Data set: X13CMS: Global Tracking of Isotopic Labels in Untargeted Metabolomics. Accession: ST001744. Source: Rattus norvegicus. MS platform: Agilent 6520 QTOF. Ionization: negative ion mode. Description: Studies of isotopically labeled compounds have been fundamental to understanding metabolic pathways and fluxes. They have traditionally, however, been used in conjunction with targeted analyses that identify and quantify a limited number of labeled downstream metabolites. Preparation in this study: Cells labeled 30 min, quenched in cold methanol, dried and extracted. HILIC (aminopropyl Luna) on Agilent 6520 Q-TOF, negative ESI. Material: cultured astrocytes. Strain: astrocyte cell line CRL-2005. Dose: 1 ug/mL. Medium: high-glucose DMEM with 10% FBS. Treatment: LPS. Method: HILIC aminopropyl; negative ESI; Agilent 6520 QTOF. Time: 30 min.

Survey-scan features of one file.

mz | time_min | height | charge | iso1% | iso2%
152.001 | 33.73 | 3.5e3 | - | - | -
142.019 | 33.80 | 2.8e3 | - | - | -
286.102 | 33.93 | 2.2e3 | - | - | -
260.021 | 34.02 | 3.4e3 | - | - | -
288.117 | 34.05 | 3.3e3 | - | - | -
166.956 | 34.05 | 2.3e3 | - | - | -
179.052 | 34.07 | 2.6e3 | - | - | -
95.980 | 34.10 | 4.2e3 | - | - | -
122.967 | 34.13 | 3.6e3 | - | - | -
274.057 | 34.13 | 2.9e3 | - | - | -
181.007 | 34.18 | 2.4e3 | - | - | -
351.092 | 34.26 | 3.1e3 | - | - | -
135.030 | 34.29 | 2.8e3 | - | - | -
266.038 | 34.32 | 4.0e3 | - | - | -
329.109 | 34.32 | 3.7e3 | - | - | -
195.048 | 34.34 | 3.6e3 | - | - | -
666.155 | 34.34 | 2.3e3 | - | - | -
122.983 | 34.35 | 6.5e3 | - | - | -
324.079 | 34.37 | 2.8e3 | - | - | -
306.053 | 34.37 | 2.3e3 | - | - | -
245.061 | 34.38 | 6.8e3 | - | - | -
144.976 | 34.38 | 5.6e3 | - | - | -
483.090 | 34.38 | 5.0e3 | - | - | -
521.074 | 34.38 | 3.0e3 | - | - | -
570.166 | 34.38 | 2.3e3 | - | - | -
548.186 | 34.40 | 9.4e3 | - | - | -
427.122 | 34.40 | 8.3e3 | 1 | 18 | -
365.121 | 34.40 | 5.0e3 | - | - | -
167.035 | 34.40 | 3.3e3 | - | - | -
447.123 | 34.40 | 2.5e3 | - | - | -
539.085 | 34.40 | 2.4e3 | - | - | -
60.993 | 34.41 | 7.6e3 | - | - | -
644.172 | 34.41 | 6.3e3 | 1 | 37 | 17
449.103 | 34.41 | 5.7e3 | - | - | -
142.996 | 34.41 | 4.0e3 | - | - | -
274.104 | 34.41 | 3.2e3 | - | - | -
279.046 | 34.41 | 2.3e3 | - | - | -
228.062 | 34.43 | 8.4e3 | - | - | -
95.970 | 34.43 | 5.4e3 | - | - | -
731.250 | 34.43 | 2.8e3 | - | - | -
